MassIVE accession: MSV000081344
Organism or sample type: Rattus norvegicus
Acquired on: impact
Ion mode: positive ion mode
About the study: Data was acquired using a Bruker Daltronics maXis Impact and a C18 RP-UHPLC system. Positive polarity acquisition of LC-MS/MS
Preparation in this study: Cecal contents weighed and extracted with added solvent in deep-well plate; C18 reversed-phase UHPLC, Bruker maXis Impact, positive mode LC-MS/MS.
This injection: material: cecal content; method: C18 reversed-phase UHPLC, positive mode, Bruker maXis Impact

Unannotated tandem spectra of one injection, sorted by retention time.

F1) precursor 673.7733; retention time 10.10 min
673.7706 (100); 621.4097 (6); 505.3307 (6); 447.2823 (7); 418.2482 (4); 389.2407 (8); 360.2063 (5); 349.1758 (8); 177.1088 (7); 175.1291 (9); 117.0876 (13); 99.0780 (6); 89.0564 (4); 87.0417 (5)

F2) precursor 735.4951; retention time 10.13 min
732.7907 (61); 732.4790 (50); 683.1089 (47); 623.3809 (46); 405.2390 (54); 177.1108 (52); 175.1278 (71); 157.1222 (93); 133.0826 (96); 117.0891 (100); 115.0744 (67); 99.0783 (88); 89.0581 (46); 87.0438 (55)

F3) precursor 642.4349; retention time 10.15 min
640.4174 (49); 639.4105 (74); 609.3665 (60); 505.3259 (65); 477.3029 (58); 447.2808 (98); 433.2657 (67); 389.2484 (46); 371.2289 (42); 233.1685 (51); 175.1276 (71); 133.0831 (41); 117.0883 (100); 99.0777 (41)

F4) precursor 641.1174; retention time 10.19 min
639.4038 (97); 639.0800 (71); 638.7409 (83); 621.4150 (43); 609.3717 (41); 563.3565 (64); 505.3282 (42); 447.2867 (79); 377.1974 (56); 284.8086 (41); 175.1295 (44); 133.0851 (58); 117.0884 (100); 99.0804 (41)

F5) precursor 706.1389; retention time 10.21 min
706.1358 (100); 703.1218 (25); 702.7776 (28); 563.3665 (30); 505.3245 (22); 447.2818 (44); 438.2750 (24); 233.1729 (32); 184.0685 (81); 175.1292 (44); 157.1193 (30); 117.0877 (60); 99.0783 (22); 89.0577 (24)

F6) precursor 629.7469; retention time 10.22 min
629.7453 (100); 622.4108 (4); 621.4035 (6); 563.3677 (5); 497.8069 (5); 497.3062 (5); 447.2851 (4); 389.2416 (7); 380.2184 (5); 355.0606 (7); 299.0517 (6); 177.1049 (5); 175.1292 (5); 117.0888 (7)

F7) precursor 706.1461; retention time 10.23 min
706.1412 (100); 679.4473 (21); 621.4146 (17); 505.3219 (18); 409.2614 (19); 389.2400 (24); 380.2421 (18); 184.0685 (58); 175.1298 (44); 157.1192 (18); 133.0845 (19); 117.0879 (47); 115.0711 (21); 87.0437 (29)

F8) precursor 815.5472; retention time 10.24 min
815.5485 (100); 795.5401 (5); 737.4891 (5); 679.4514 (10); 621.4125 (7); 563.3682 (10); 505.3286 (12); 447.2851 (11); 389.2425 (8); 215.1412 (4); 186.1199 (6); 175.1284 (8); 157.1159 (5); 117.0888 (11)

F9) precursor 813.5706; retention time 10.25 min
795.5302 (27); 737.4917 (41); 679.4488 (36); 621.4077 (57); 563.3681 (56); 505.3279 (44); 447.2844 (80); 389.2417 (47); 186.1197 (32); 175.1299 (100); 157.1198 (28); 117.0883 (47); 115.0723 (26); 99.0784 (27)

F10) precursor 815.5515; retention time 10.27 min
815.5505 (100); 795.5353 (6); 737.4868 (6); 679.4528 (8); 621.4072 (10); 563.3687 (9); 505.3262 (9); 447.2823 (8); 389.2464 (7); 186.1196 (7); 175.1286 (7); 157.1197 (4); 157.1013 (6); 117.0890 (10)

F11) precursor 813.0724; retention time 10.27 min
737.4845 (57); 679.4526 (51); 621.4113 (71); 563.3698 (51); 505.3270 (88); 447.2852 (83); 389.2432 (42); 331.2014 (33); 233.1704 (39); 186.1204 (34); 175.1293 (100); 157.1193 (40); 157.0995 (46); 117.0877 (82)

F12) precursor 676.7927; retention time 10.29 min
651.4230 (67); 593.3827 (53); 521.3211 (52); 505.3322 (53); 419.2502 (44); 405.2334 (53); 233.1715 (53); 177.1102 (66); 175.1288 (71); 157.1189 (57); 133.0840 (77); 117.0888 (100); 115.0732 (61); 87.0443 (50)

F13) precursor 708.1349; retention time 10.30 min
708.1271 (76); 706.4805 (100); 706.1381 (66); 621.4071 (15); 527.3236 (13); 467.3071 (15); 447.2790 (18); 438.2787 (11); 380.2369 (11); 351.2169 (15); 175.1307 (11); 133.0820 (10); 117.0889 (23); 99.0785 (17)

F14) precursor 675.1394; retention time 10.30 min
673.4318 (64); 673.1060 (52); 672.7581 (56); 521.3240 (24); 447.2817 (22); 439.2737 (25); 410.2440 (28); 380.2416 (25); 175.1312 (27); 157.1198 (47); 151.0816 (23); 117.0883 (100); 115.0735 (48); 87.0431 (40)

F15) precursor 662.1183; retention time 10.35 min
621.4008 (36); 549.3533 (40); 505.3207 (40); 461.2864 (37); 447.2827 (39); 446.2791 (39); 419.2556 (44); 389.2433 (59); 380.2415 (35); 175.1307 (84); 157.1200 (35); 133.0822 (48); 117.0876 (100); 115.0726 (40)

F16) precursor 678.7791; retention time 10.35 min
678.7794 (100); 676.4579 (7); 675.9413 (6); 621.4125 (7); 607.3890 (6); 563.3726 (8); 505.3259 (9); 447.2830 (12); 438.2838 (5); 313.1945 (6); 177.1102 (8); 175.1296 (13); 117.0891 (11); 89.0559 (6)

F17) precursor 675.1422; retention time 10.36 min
673.4348 (59); 673.0988 (73); 672.7686 (100); 653.3920 (30); 621.4099 (31); 563.3650 (32); 505.3279 (40); 483.2934 (20); 447.2851 (63); 389.2436 (21); 233.1772 (20); 175.1307 (34); 117.0840 (27); 87.0423 (34)

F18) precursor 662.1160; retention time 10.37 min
609.3755 (38); 563.3685 (35); 505.3223 (45); 491.3114 (33); 490.3024 (31); 447.2846 (80); 435.2499 (40); 403.2516 (41); 389.2456 (47); 377.2106 (48); 175.1308 (52); 133.0853 (38); 117.0877 (100); 99.0785 (32)

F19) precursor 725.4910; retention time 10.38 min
725.4885 (100); 723.1199 (15); 722.7980 (24); 722.4672 (31); 679.4249 (15); 505.3159 (21); 438.2803 (18); 389.2417 (15); 233.1699 (17); 175.1275 (32); 117.0883 (31); 115.0740 (24); 99.0807 (22); 89.0608 (14)

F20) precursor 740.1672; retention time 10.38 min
738.4940 (34); 737.4935 (100); 737.1547 (61); 736.8068 (79); 432.2615 (34); 381.2267 (37); 299.0580 (32); 233.1741 (38); 177.1113 (32); 175.1284 (54); 157.1175 (50); 133.0824 (31); 117.0908 (60); 87.0422 (34)

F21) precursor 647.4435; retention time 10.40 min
623.3873 (47); 621.4070 (47); 565.3426 (44); 564.3686 (34); 563.3666 (89); 505.3248 (80); 447.2876 (83); 438.2786 (36); 433.2675 (60); 389.2452 (56); 175.1320 (57); 157.1173 (60); 117.0880 (100); 99.0771 (64)

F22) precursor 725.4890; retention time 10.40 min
725.4867 (100); 723.1361 (17); 722.4551 (23); 722.1305 (20); 496.3241 (18); 467.3051 (20); 438.2804 (34); 410.2485 (18); 409.2663 (18); 389.2440 (25); 175.1291 (37); 157.1202 (17); 117.0879 (31); 89.0587 (18)

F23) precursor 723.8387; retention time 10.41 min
722.1318 (100); 721.7941 (60); 721.4625 (70); 695.4437 (39); 679.4538 (40); 621.3994 (41); 563.3673 (39); 447.2895 (42); 409.2547 (44); 233.1714 (37); 175.1283 (82); 133.0847 (39); 117.0869 (73); 99.0766 (45)

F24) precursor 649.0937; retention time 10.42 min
649.0920 (100); 647.4198 (4); 623.3908 (4); 621.4122 (5); 563.3715 (4); 449.2633 (5); 447.2839 (9); 439.2764 (4); 391.2281 (4); 389.2430 (5); 175.1295 (5); 117.0885 (8); 99.0784 (4); 89.0586 (4)

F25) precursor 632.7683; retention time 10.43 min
621.4166 (48); 505.3213 (87); 504.3230 (65); 447.2874 (80); 405.2385 (67); 389.2393 (69); 347.2019 (58); 233.1718 (66); 175.1304 (48); 157.1189 (44); 133.0812 (45); 117.0891 (100); 115.0732 (70); 108.0846 (45)

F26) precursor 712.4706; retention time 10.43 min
712.4657 (100); 535.3383 (5); 463.2742 (5); 419.2619 (8); 410.2573 (5); 405.2341 (5); 175.1313 (10); 157.1192 (5); 151.0821 (5); 133.0819 (10); 117.0893 (11); 115.0733 (5); 99.0783 (6); 87.0429 (7)

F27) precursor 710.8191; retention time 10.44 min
707.7967 (100); 707.4605 (56); 707.1228 (38); 505.3249 (37); 477.3029 (36); 463.2807 (42); 410.2534 (44); 389.2527 (39); 175.1290 (58); 157.1180 (57); 133.0837 (78); 117.0894 (84); 115.0745 (37); 108.0846 (38)

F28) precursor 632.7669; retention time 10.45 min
621.4119 (50); 563.3695 (85); 549.3478 (56); 505.3267 (61); 475.3016 (53); 463.2776 (55); 447.2852 (100); 405.2407 (85); 389.2449 (94); 175.1307 (59); 157.1195 (56); 157.1008 (49); 133.0831 (72); 115.0727 (49)

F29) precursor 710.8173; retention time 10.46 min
707.7993 (43); 707.4698 (63); 695.4476 (35); 565.3549 (32); 563.3671 (38); 447.2809 (33); 347.1984 (47); 233.1717 (51); 175.1283 (69); 157.1189 (36); 117.0880 (100); 115.0727 (46); 99.0786 (44); 87.0430 (40)

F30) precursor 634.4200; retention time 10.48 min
634.4180 (100); 621.4088 (6); 521.3263 (4); 505.3244 (9); 504.3293 (4); 463.2812 (5); 447.2853 (6); 446.2798 (6); 405.2397 (6); 389.2445 (8); 347.2004 (4); 175.1299 (5); 133.0856 (4); 117.0878 (5)

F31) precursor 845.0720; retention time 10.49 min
845.0736 (100); 843.5627 (10); 738.4968 (6); 737.4869 (7); 679.4510 (8); 621.4084 (9); 563.3700 (9); 505.3271 (10); 447.2850 (9); 389.2465 (8); 233.1696 (7); 175.1319 (7); 157.1192 (5); 117.0885 (7)

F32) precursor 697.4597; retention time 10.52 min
697.4561 (100); 621.4158 (4); 563.3688 (5); 505.3276 (4); 483.3014 (5); 454.2739 (7); 447.2838 (5); 433.2712 (6); 233.1704 (6); 190.8973 (7); 175.1311 (8); 157.1217 (5); 115.0722 (6); 87.0433 (6)

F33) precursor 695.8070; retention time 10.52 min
693.4619 (29); 692.7899 (38); 692.4510 (46); 667.4182 (37); 621.4116 (30); 447.2835 (38); 402.2547 (35); 389.2477 (30); 190.9001 (48); 177.1104 (29); 175.1304 (70); 117.0878 (100); 115.0724 (38); 87.0435 (30)

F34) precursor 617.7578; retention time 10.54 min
615.5723 (16); 558.0048 (35); 539.9983 (100); 477.9804 (43); 477.3024 (7); 475.9843 (25); 455.9832 (24); 447.2832 (9); 415.9644 (17); 413.9694 (15); 393.9616 (16); 389.2448 (10); 331.9471 (10); 117.0893 (10)

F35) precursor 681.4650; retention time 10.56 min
679.4477 (100); 678.4384 (32); 621.4149 (44); 505.3238 (45); 447.2888 (64); 389.2409 (32); 190.8984 (65); 177.1074 (31); 175.1300 (63); 133.0841 (38); 117.0888 (84); 115.0739 (57); 99.0786 (39); 87.0419 (35)

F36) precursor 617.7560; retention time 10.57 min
615.5715 (22); 558.0064 (40); 539.9995 (100); 505.3282 (7); 477.9826 (37); 475.9841 (18); 455.9816 (18); 447.2838 (8); 415.9624 (15); 413.9651 (18); 393.9634 (17); 389.2415 (7); 245.9308 (7); 115.0736 (7)

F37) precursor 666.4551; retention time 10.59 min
663.7683 (65); 663.4416 (75); 623.4001 (39); 621.4082 (50); 535.3337 (39); 447.2841 (51); 389.2453 (43); 333.1900 (47); 175.1293 (69); 157.1179 (58); 133.0850 (54); 117.0888 (100); 115.0733 (41); 99.0781 (42)

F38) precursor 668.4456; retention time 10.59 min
668.4423 (100); 651.4169 (3); 563.3644 (3); 505.3276 (5); 491.3090 (3); 468.2912 (3); 447.2817 (3); 433.2705 (4); 431.2675 (3); 405.2381 (3); 389.2429 (4); 373.2265 (3); 175.1303 (4); 117.0898 (10)

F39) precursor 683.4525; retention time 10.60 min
683.4499 (100); 679.4553 (8); 621.4068 (7); 563.3661 (6); 505.3273 (7); 467.3055 (6); 447.2838 (7); 433.2708 (6); 432.2627 (6); 389.2446 (8); 190.8967 (9); 175.1305 (6); 151.0827 (6); 99.0776 (10)

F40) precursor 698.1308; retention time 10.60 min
698.1256 (100); 621.4100 (11); 563.3674 (9); 512.3230 (10); 505.3275 (13); 483.3019 (10); 425.2571 (8); 389.2459 (7); 363.1934 (11); 233.1762 (8); 190.8983 (12); 175.1295 (7); 117.0893 (11); 87.0434 (8)

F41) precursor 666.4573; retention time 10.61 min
663.4260 (59); 623.3893 (52); 621.4087 (48); 565.3488 (47); 505.3242 (73); 447.2851 (84); 389.2413 (86); 347.1943 (49); 333.1792 (49); 233.1690 (74); 175.1284 (85); 157.1202 (75); 117.0893 (100); 87.0424 (76)

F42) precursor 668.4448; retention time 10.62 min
668.4396 (100); 565.3482 (3); 563.3691 (7); 521.3228 (3); 505.3263 (3); 477.2920 (4); 447.2861 (7); 439.2716 (4); 410.2471 (4); 389.2424 (6); 380.2382 (3); 175.1312 (4); 117.0882 (4); 115.0737 (4)

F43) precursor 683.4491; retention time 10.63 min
683.4518 (100); 621.4072 (7); 563.3683 (7); 548.3482 (6); 505.3282 (6); 490.3108 (8); 447.2819 (10); 403.2496 (5); 389.2484 (10); 371.2337 (7); 190.8990 (8); 175.1301 (6); 151.0843 (6); 117.0876 (7)

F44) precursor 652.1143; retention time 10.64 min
649.4313 (56); 649.0939 (59); 621.4136 (65); 579.3646 (49); 505.3276 (71); 491.3074 (53); 447.2883 (70); 433.2682 (50); 417.2622 (54); 405.2348 (60); 389.2486 (93); 175.1317 (57); 117.0891 (100); 87.0420 (50)

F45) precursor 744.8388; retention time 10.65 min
742.1415 (22); 741.8151 (70); 741.4803 (100); 741.1485 (46); 621.3998 (27); 593.3760 (24); 505.3124 (23); 433.2629 (24); 233.1693 (24); 175.1291 (80); 157.1180 (30); 117.0877 (49); 115.0732 (31); 87.0439 (24)

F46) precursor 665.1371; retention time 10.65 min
663.4365 (100); 663.1017 (69); 662.7527 (59); 621.4108 (67); 565.3495 (56); 563.3663 (71); 505.3276 (68); 468.2971 (59); 447.2907 (73); 438.2836 (45); 389.2454 (81); 133.0827 (51); 117.0904 (55); 81.0304 (45)

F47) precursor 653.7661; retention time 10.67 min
653.7653 (100); 621.4138 (4); 563.3674 (5); 505.3210 (7); 447.2835 (4); 433.2654 (3); 417.7592 (4); 405.2406 (4); 389.2436 (5); 233.1737 (3); 175.1292 (4); 157.1195 (4); 117.0894 (6); 99.0800 (4)

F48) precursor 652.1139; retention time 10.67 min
621.4059 (55); 563.3694 (60); 505.3285 (61); 504.3222 (51); 447.2852 (76); 446.2772 (48); 405.2421 (50); 389.2419 (100); 388.2390 (48); 233.1715 (86); 175.1297 (91); 157.1192 (94); 117.0886 (81); 115.0734 (56)

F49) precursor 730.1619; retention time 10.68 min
727.4708 (57); 727.1381 (78); 726.8155 (77); 726.4874 (100); 726.1586 (37); 635.4205 (27); 535.3345 (34); 389.2411 (35); 175.1311 (59); 157.1198 (41); 144.0744 (26); 133.0827 (39); 117.0873 (44); 99.0780 (43)

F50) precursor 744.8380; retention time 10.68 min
744.8320 (43); 741.4818 (100); 741.1513 (77); 534.3287 (36); 447.2889 (37); 393.2048 (54); 233.1700 (49); 190.8971 (39); 175.1302 (67); 133.0831 (81); 117.0893 (82); 115.0735 (47); 99.0783 (44); 87.0453 (41)

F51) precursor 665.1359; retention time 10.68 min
663.4316 (100); 663.0985 (68); 662.7673 (80); 623.3831 (57); 621.4076 (53); 565.3516 (54); 526.3372 (51); 505.3348 (78); 468.2913 (88); 467.3081 (51); 447.2880 (75); 389.2451 (69); 175.1297 (73); 117.0891 (61)

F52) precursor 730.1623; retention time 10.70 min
727.4729 (34); 727.1509 (47); 726.8207 (86); 726.4857 (100); 709.4611 (28); 333.1808 (23); 233.1727 (29); 175.1285 (33); 157.1193 (28); 133.0831 (31); 117.0884 (65); 115.0738 (33); 99.0791 (34); 89.0578 (22)

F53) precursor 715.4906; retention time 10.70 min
713.4776 (36); 712.4687 (85); 712.1272 (55); 525.3387 (40); 447.2851 (50); 438.2836 (39); 361.2149 (36); 355.0627 (35); 237.0764 (42); 233.1714 (34); 175.1272 (84); 157.1213 (49); 117.0880 (100); 99.0777 (54)

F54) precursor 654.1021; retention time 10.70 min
654.1002 (100); 637.3996 (7); 621.4151 (6); 579.3562 (5); 563.3683 (6); 505.3285 (10); 496.3239 (5); 475.3024 (6); 463.2761 (5); 447.2861 (10); 417.2600 (7); 389.2456 (5); 233.1694 (5); 117.0884 (7)

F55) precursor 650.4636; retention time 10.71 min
648.4358 (60); 647.4279 (88); 632.4630 (61); 563.3679 (78); 504.8206 (62); 463.2803 (69); 447.2820 (100); 446.2776 (66); 438.2841 (96); 409.2632 (62); 389.2491 (82); 351.2212 (58); 175.1296 (79); 117.0869 (88)

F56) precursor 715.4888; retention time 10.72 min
712.4692 (57); 679.4520 (38); 521.3214 (33); 497.3038 (32); 438.2864 (42); 405.2366 (32); 389.2425 (44); 177.1107 (34); 175.1287 (77); 157.1206 (46); 133.0836 (31); 117.0884 (100); 99.0788 (45); 87.0433 (34)

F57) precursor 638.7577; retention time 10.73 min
638.7554 (100); 621.4073 (5); 505.3291 (6); 477.2924 (4); 453.2864 (7); 447.2867 (10); 424.2631 (5); 395.2460 (4); 389.2440 (6); 361.2152 (4); 186.1206 (4); 175.1295 (5); 117.0905 (5); 87.0420 (4)

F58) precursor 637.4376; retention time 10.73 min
635.1536 (46); 593.3780 (43); 563.3674 (41); 535.3366 (39); 505.3257 (41); 477.2935 (41); 447.2848 (100); 424.2634 (48); 419.2532 (64); 409.2556 (40); 389.2453 (53); 361.2169 (38); 175.1307 (47); 117.0902 (60)

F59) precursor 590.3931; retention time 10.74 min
590.3934 (90); 588.5439 (54); 588.3971 (3); 587.5415 (100); 587.4489 (4); 563.3663 (4); 505.3277 (4); 447.2856 (4); 389.2470 (5); 371.2361 (3); 351.2197 (3); 327.3331 (3); 313.1901 (3); 310.3048 (8)

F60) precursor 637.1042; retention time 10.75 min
635.1616 (52); 621.4130 (57); 593.3718 (57); 563.3686 (66); 505.3326 (92); 482.3097 (46); 477.2900 (52); 447.2859 (100); 419.2569 (64); 389.2448 (79); 331.2041 (46); 172.1056 (48); 117.0872 (59); 99.0794 (64)

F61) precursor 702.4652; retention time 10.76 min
702.4637 (100); 651.4208 (4); 535.3373 (3); 489.3139 (4); 453.2879 (5); 449.2643 (4); 389.2394 (4); 373.2343 (4); 352.2100 (4); 175.1306 (6); 157.1201 (4); 133.0855 (4); 117.0886 (8); 87.0433 (5)

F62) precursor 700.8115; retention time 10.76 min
698.4600 (100); 698.1281 (49); 697.4562 (78); 621.4136 (33); 505.3306 (58); 463.2746 (34); 405.2391 (33); 389.2423 (33); 388.2332 (32); 233.1727 (47); 177.1105 (35); 175.1281 (54); 117.0891 (78); 99.0783 (68)

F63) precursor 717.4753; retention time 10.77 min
717.4747 (100); 679.4603 (6); 621.4042 (9); 563.3621 (6); 505.3218 (7); 454.2762 (7); 447.2840 (5); 425.2585 (6); 389.2445 (6); 175.1296 (6); 157.1205 (9); 117.0902 (8); 99.0773 (7); 87.0436 (5)

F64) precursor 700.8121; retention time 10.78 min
698.9404 (54); 698.4721 (65); 697.7895 (76); 697.4506 (61); 679.4500 (58); 621.4096 (75); 593.3814 (53); 505.3277 (68); 447.2916 (57); 233.1723 (50); 175.1289 (65); 117.0883 (100); 99.0791 (85); 87.0441 (74)

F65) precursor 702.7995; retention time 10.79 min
702.7981 (100); 679.4558 (4); 667.4137 (5); 621.4118 (5); 505.3249 (5); 468.2993 (5); 461.2886 (8); 447.2823 (5); 417.2528 (4); 389.2424 (4); 377.2077 (4); 186.1174 (4); 175.1291 (8); 117.0882 (5)

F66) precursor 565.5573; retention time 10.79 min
565.5571 (12); 563.3668 (5); 562.3228 (3); 328.3346 (6); 327.3320 (37); 312.3113 (4); 311.3090 (31); 310.3063 (98); 309.3228 (9); 300.3028 (6); 299.3010 (32); 283.2782 (27); 282.2736 (100); 281.2924 (17)

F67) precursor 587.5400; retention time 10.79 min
587.5396 (100); 505.3266 (2); 438.7826 (2); 389.2455 (3); 380.2415 (2); 351.2186 (3); 285.8091 (2); 117.0871 (2)

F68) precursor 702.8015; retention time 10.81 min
702.7974 (100); 679.4542 (5); 563.3671 (5); 519.3259 (5); 505.3245 (7); 490.3034 (5); 461.2815 (6); 447.2843 (5); 380.2384 (6); 175.1313 (11); 157.1186 (6); 133.0837 (6); 117.0873 (7); 99.0789 (5)

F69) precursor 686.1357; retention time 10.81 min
683.4380 (62); 683.1097 (87); 682.7795 (46); 491.3147 (32); 447.2828 (41); 439.2775 (27); 419.2551 (33); 405.2425 (35); 389.2466 (27); 190.8992 (100); 175.1306 (36); 157.1165 (31); 117.0875 (49); 115.0732 (29)

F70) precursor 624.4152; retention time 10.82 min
624.4151 (11); 622.0199 (100); 558.0056 (3); 539.9970 (10); 477.9810 (4); 475.9854 (2)

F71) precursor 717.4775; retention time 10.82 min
717.4732 (100); 679.4547 (12); 621.4129 (10); 505.3284 (10); 483.2972 (10); 454.2780 (7); 447.2861 (12); 438.2837 (8); 425.2572 (10); 389.2400 (10); 380.2415 (10); 175.1310 (11); 117.0891 (13); 87.0432 (7)

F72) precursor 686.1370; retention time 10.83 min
683.4355 (38); 683.1180 (61); 563.3703 (46); 505.3274 (58); 447.2795 (68); 409.2574 (38); 405.2368 (47); 389.2399 (38); 233.1737 (51); 190.8993 (100); 175.1311 (63); 117.0878 (76); 99.0767 (37); 81.0305 (41)

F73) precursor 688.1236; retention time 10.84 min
688.1227 (100); 526.3367 (4); 491.3165 (4); 468.2897 (6); 447.2827 (4); 439.2770 (4); 438.7851 (4); 389.2478 (4); 333.1814 (4); 190.8979 (18); 175.1273 (5); 117.0886 (10); 115.0740 (5); 89.0580 (5)

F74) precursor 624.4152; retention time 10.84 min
624.4135 (14); 622.0193 (100); 558.0071 (4); 539.9985 (9); 477.9820 (4); 475.9854 (3)

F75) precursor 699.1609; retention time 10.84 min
697.1186 (100); 696.7841 (55); 679.4490 (72); 621.4133 (70); 563.3616 (55); 505.3282 (56); 447.2850 (57); 438.2828 (62); 389.2441 (57); 377.2113 (64); 233.1729 (69); 117.0874 (95); 115.0737 (60); 99.0785 (63)

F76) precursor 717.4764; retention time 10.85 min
717.4730 (100); 563.3677 (7); 505.3248 (10); 447.2863 (10); 438.2798 (8); 425.2586 (7); 396.2339 (8); 389.2453 (10); 380.2396 (10); 215.1423 (7); 175.1295 (10); 157.1202 (9); 117.0882 (9); 99.0772 (8)

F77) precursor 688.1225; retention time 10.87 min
688.1219 (100); 681.4277 (4); 679.4503 (6); 563.3679 (6); 468.2943 (7); 447.2843 (7); 439.2713 (7); 410.2520 (6); 389.2451 (8); 380.2394 (4); 190.8979 (9); 177.1117 (6); 117.0891 (6); 99.0796 (5)

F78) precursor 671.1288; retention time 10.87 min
668.7756 (61); 668.4539 (100); 668.1102 (84); 621.4093 (62); 505.3260 (72); 475.3008 (78); 447.2870 (78); 417.2530 (62); 409.2639 (64); 389.2423 (65); 175.1281 (83); 133.0829 (74); 117.0884 (84); 99.0795 (60)

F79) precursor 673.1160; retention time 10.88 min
673.1127 (100); 621.3941 (3); 579.3570 (3); 563.3656 (3); 533.3365 (3); 467.3049 (3); 463.2761 (3); 447.2815 (6); 446.2780 (3); 405.2390 (4); 389.2450 (6); 371.2352 (3); 233.1675 (3); 117.0889 (6)

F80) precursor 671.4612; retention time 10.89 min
669.4261 (50); 668.4494 (77); 668.1006 (61); 621.4147 (73); 505.3231 (61); 504.3223 (50); 475.2956 (50); 447.2871 (86); 446.2829 (49); 419.2558 (59); 389.2450 (100); 186.1204 (55); 157.1181 (66); 117.0882 (80)

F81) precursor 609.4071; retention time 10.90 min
609.4047 (100); 563.3682 (5); 505.3287 (7); 496.3210 (4); 467.3069 (3); 447.2858 (6); 438.7837 (3); 438.2813 (4); 409.2593 (3); 389.2442 (5); 380.2400 (4); 351.2190 (3); 331.2007 (3); 117.0879 (2)

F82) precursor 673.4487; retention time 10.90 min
673.4470 (100); 621.4089 (8); 579.3673 (6); 505.3280 (6); 504.3201 (7); 475.2989 (7); 447.2851 (8); 438.2899 (6); 417.2565 (6); 389.2398 (8); 388.2347 (7); 347.1931 (6); 175.1298 (9); 117.0880 (7)

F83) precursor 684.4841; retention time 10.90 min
682.7772 (63); 682.4379 (95); 682.1048 (92); 679.4432 (63); 621.4035 (67); 563.3719 (58); 447.2875 (100); 410.2517 (69); 391.2245 (53); 389.2438 (81); 380.2413 (62); 190.8974 (91); 175.1285 (86); 117.0878 (74)

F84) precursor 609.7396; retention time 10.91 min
609.7411 (100); 563.3666 (6); 505.3213 (3); 467.3087 (5); 447.2844 (7); 438.2832 (4); 409.2642 (4); 389.2433 (7); 380.7396 (3); 380.2390 (4); 313.1903 (4); 175.1313 (3); 117.0887 (5); 107.9650 (3)

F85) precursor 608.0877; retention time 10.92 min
564.3709 (43); 563.3681 (85); 505.3282 (78); 467.3044 (40); 447.2824 (70); 438.2838 (71); 409.2561 (38); 389.2461 (100); 313.1941 (46); 282.2682 (35); 175.1302 (91); 157.1001 (38); 117.0897 (56); 99.0778 (33)

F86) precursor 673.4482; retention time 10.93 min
673.4473 (100); 637.4048 (4); 621.4095 (5); 563.3682 (10); 505.3229 (5); 467.2977 (5); 463.2802 (5); 447.2890 (7); 446.2783 (5); 417.2557 (7); 409.2634 (7); 389.2474 (8); 347.1967 (5); 117.0884 (6)

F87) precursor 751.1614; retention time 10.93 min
751.1619 (100); 725.8300 (3); 725.4859 (6); 548.3380 (3); 505.3243 (4); 491.3160 (4); 447.2785 (3); 366.2252 (3); 233.1720 (3); 177.1117 (3); 175.1304 (4); 157.1177 (4); 117.0869 (6); 99.0779 (4)

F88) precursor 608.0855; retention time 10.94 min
563.3649 (57); 505.3276 (64); 496.3194 (32); 467.3075 (29); 447.2852 (100); 438.2827 (45); 409.2563 (36); 389.2455 (52); 380.2385 (39); 371.2329 (27); 331.2018 (30); 313.1922 (26); 186.1238 (42); 117.0883 (72)

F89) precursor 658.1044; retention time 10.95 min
658.1029 (100); 651.4288 (3); 621.4055 (3); 593.3732 (3); 563.3661 (7); 505.3260 (5); 482.3040 (5); 447.2863 (9); 424.2628 (3); 389.2441 (4); 361.2145 (3); 313.1895 (4); 175.1306 (7); 117.0888 (5)

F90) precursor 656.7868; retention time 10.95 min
653.7664 (69); 653.4322 (67); 651.4171 (81); 621.4062 (71); 593.3834 (100); 511.3413 (55); 505.3257 (84); 447.2930 (87); 438.2790 (57); 424.2677 (71); 419.2511 (79); 389.2412 (85); 175.1301 (68); 157.1193 (72)

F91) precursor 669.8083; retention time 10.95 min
637.4020 (53); 621.4099 (58); 521.3220 (58); 505.3283 (100); 504.3205 (67); 467.3019 (53); 463.2723 (69); 447.2854 (82); 438.2825 (51); 409.2577 (66); 389.2432 (68); 347.2004 (54); 157.1210 (62); 117.0882 (94)
